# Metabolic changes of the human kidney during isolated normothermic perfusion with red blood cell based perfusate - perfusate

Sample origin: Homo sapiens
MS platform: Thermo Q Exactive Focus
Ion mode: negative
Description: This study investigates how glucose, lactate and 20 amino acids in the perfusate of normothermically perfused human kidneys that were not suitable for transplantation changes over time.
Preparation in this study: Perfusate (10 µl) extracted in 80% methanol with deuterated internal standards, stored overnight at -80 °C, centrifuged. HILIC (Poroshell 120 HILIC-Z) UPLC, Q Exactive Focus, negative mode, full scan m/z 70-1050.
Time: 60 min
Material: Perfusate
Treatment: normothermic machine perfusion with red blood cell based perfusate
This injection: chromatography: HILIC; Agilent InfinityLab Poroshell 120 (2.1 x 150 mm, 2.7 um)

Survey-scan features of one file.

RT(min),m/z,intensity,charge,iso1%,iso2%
23.71,294.830,1.5e5,1,28,-
23.72,316.778,4.6e4,-,-,-
23.75,96.977,5.1e4,-,-,-
23.86,76.970,7.2e4,-,-,-
23.88,149.108,1.7e5,-,-,-
23.88,123.056,7.5e4,-,-,-
23.88,96.977,5.2e4,-,-,-
23.88,118.030,4.3e4,-,-,-
23.88,243.899,2.9e5,-,-,-
23.88,305.081,2.1e5,1,19,9
23.88,232.924,1.8e5,-,-,-
23.88,151.040,1.7e5,1,7,-
23.88,158.072,1.4e5,1,8,-
23.88,154.947,1.4e5,-,-,-
23.88,229.050,1.3e5,1,14,-
23.88,163.087,1.2e5,1,10,-
23.88,245.894,1.1e5,-,-,-
23.88,200.119,1.1e5,1,11,-
23.88,137.024,1.0e5,-,-,-
23.88,173.957,9.3e4,-,-,-
23.88,195.905,9.2e4,-,-,-
23.88,272.883,7.3e4,-,-,-
23.88,364.055,6.7e4,-,-,-
23.88,197.060,6.5e4,1,14,-
23.88,138.013,6.4e4,-,-,-
23.88,174.954,6.1e4,-,-,-
23.88,87.045,6.0e4,-,-,-
23.88,310.901,5.4e4,-,-,-
23.88,86.025,4.7e4,-,-,-
23.88,129.055,4.7e4,-,-,-
23.88,151.051,4.6e4,-,-,-
23.88,397.108,4.5e4,1,24,-
23.88,289.086,4.3e4,1,19,-
23.88,115.076,4.2e4,-,-,-
23.88,227.071,4.0e4,-,-,-
23.88,232.979,3.9e4,-,-,-
23.88,243.066,3.9e4,-,-,-
23.88,424.022,3.8e4,-,-,-
23.88,149.060,3.5e4,-,-,-
23.88,313.930,3.4e4,-,-,-
23.89,136.891,2.7e5,-,-,-
23.89,219.175,1.6e5,1,16,-
23.89,244.897,1.3e5,-,-,-
23.89,187.051,1.3e5,1,11,-
23.89,109.040,8.7e4,-,-,-
23.89,83.025,7.7e4,-,-,-
23.89,101.061,6.7e4,-,-,-
23.89,257.939,6.3e4,-,-,-
23.89,214.134,5.4e4,1,14,-
23.89,84.009,3.8e4,-,-,-
23.89,381.113,3.6e4,1,31,-
23.90,85.999,1.4e5,-,-,-
23.90,201.906,1.3e5,-,-,-
23.90,135.894,8.8e4,-,-,-
23.90,89.024,7.2e4,-,-,-
23.90,132.900,5.0e4,-,-,-
23.90,434.051,4.9e4,-,-,-
23.90,106.041,4.1e4,-,-,-
23.92,162.913,2.4e5,1,9,-
23.92,115.920,1.2e5,-,-,-
23.92,159.919,1.0e5,-,-,-
23.92,281.983,6.0e4,-,-,-
23.93,124.984,2.8e5,-,-,-
23.93,111.020,1.8e5,-,-,-
23.93,284.958,1.0e5,-,-,-
23.93,163.912,5.4e4,-,-,-
23.93,166.014,4.1e4,-,-,-
23.93,177.908,4.0e4,-,-,-
24.64,212.075,1.7e5,-,-,-
24.64,248.973,1.2e5,-,-,-
24.64,255.233,4.2e4,-,-,-
